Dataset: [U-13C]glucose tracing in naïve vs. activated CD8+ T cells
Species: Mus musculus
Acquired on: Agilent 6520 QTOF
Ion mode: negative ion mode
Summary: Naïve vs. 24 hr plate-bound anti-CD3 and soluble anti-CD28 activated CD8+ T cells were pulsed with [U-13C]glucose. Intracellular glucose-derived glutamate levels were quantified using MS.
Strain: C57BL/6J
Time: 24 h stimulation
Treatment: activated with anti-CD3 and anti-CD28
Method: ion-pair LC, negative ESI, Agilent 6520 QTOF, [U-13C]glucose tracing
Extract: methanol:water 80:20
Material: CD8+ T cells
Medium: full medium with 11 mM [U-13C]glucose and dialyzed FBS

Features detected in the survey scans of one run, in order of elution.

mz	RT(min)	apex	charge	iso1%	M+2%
605.194	7.18	2.1e3	-	-	-
402.164	7.18	2.0e3	-	-	-
859.286	7.18	1.2e3	1	36	-
611.174	7.18	1.2e3	-	-	-
373.097	7.19	4.6e3	1	16	-
358.081	7.19	1.8e3	-	-	-
614.180	7.20	1.4e3	-	-	-
422.059	7.20	1.8e3	-	-	-
251.003	7.21	1.3e3	-	-	-
335.070	7.22	4.5e3	-	-	-
474.029	7.22	1.3e3	-	-	-
335.124	7.23	1.6e3	-	-	-
114.992	7.23	1.2e3	-	-	-
234.028	7.24	3.1e3	-	-	-
247.055	7.24	1.8e3	-	-	-
252.003	7.24	2.7e3	-	-	-
252.061	7.24	1.5e3	-	-	-
226.981	7.24	1.5e3	-	-	-
176.935	7.24	2.2e3	-	-	-
194.945	7.25	3.8e3	-	-	-
323.033	7.25	2.3e3	-	-	-
306.079	7.25	2.2e3	-	-	-
273.983	7.25	1.8e3	-	-	-
164.955	7.25	4.6e3	-	-	-
154.928	7.26	1.4e3	-	-	-
222.012	7.26	1.2e3	-	-	-
210.962	7.27	1.3e3	-	-	-
216.924	7.27	3.3e3	-	-	-
124.007	7.27	1.7e3	-	-	-
469.089	7.27	1.5e3	-	-	-
328.045	7.28	4.9e3	-	-	-
330.052	7.28	2.1e3	-	-	-
467.087	7.28	1.7e3	-	-	-
451.120	7.28	1.5e3	-	-	-
372.075	7.28	2.0e3	-	-	-
329.048	7.28	2.0e3	-	-	-
334.003	7.29	2.6e3	-	-	-
337.015	7.29	1.8e3	-	-	-
285.046	7.30	1.5e3	-	-	-
282.034	7.30	3.3e3	-	-	-
315.034	7.30	2.9e3	-	-	-
378.004	7.30	1.2e3	-	-	-
495.087	7.31	3.8e3	1	15	-
475.147	7.31	2.4e3	1	19	-
498.096	7.31	2.0e3	-	-	-
432.114	7.31	2.5e3	-	-	-
615.180	7.31	2.5e3	-	-	-
429.104	7.31	2.5e3	-	-	-
281.034	7.31	1.8e3	-	-	-
1044.286	7.31	1.3e3	1	37	-
864.230	7.32	1.7e3	-	-	-
841.277	7.32	1.5e3	1	20	-
981.311	7.32	1.5e3	1	85	-
140.011	7.32	1.2e3	-	-	-
766.255	7.32	2.4e3	-	-	-
978.302	7.32	1.6e3	-	-	-
946.313	7.33	4.5e3	1	29	12
763.246	7.33	3.9e3	1	31	16
219.062	7.33	2.9e3	-	-	-
612.170	7.33	2.9e3	-	-	-
861.220	7.33	2.7e3	1	33	-
1129.379	7.33	1.9e3	1	40	18
586.163	7.33	1.2e3	-	-	-
949.323	7.33	2.3e3	-	-	-
914.322	7.34	2.5e3	1	39	15
960.328	7.34	4.8e3	1	32	11
411.129	7.34	1.4e3	1	26	-
170.047	7.34	1.2e3	-	-	-
313.134	7.35	2.7e3	-	-	-
1097.389	7.35	2.1e3	1	37	19
950.305	7.35	2.1e3	1	40	42
1195.364	7.35	1.4e3	-	-	-
584.167	7.35	3.6e3	-	-	-
122.985	7.35	2.0e3	-	-	-
799.244	7.36	2.5e3	-	-	-
133.030	7.36	1.5e3	-	-	-
769.232	7.36	1.4e3	1	30	-
767.236	7.36	3.4e3	-	-	-
586.166	7.36	1.4e3	-	-	-
1012.296	7.37	3.8e3	1	35	-
420.157	7.37	2.2e3	-	-	-
662.183	7.37	1.4e3	-	-	-
616.179	7.37	2.8e3	-	-	-
957.970	7.37	2.6e3	-	-	-
830.234	7.37	1.8e3	-	-	-
668.142	7.37	1.5e3	-	-	-
851.211	7.37	1.4e3	1	29	-
744.139	7.38	2.0e3	-	-	-
260.089	7.39	1.7e3	-	-	-
485.072	7.39	1.5e3	-	-	-
485.076	7.41	1.4e3	-	-	-
766.121	7.41	1.2e3	-	-	-
956.976	7.41	1.5e3	-	-	-
531.089	7.41	1.3e3	-	-	-
226.979	7.42	1.6e3	-	-	-
583.054	7.42	1.4e3	-	-	-
378.007	7.43	1.5e3	-	-	-
535.122	7.44	3.3e3	1	55	-
276.085	7.46	3.7e3	-	-	-
230.073	7.47	1.8e3	-	-	-
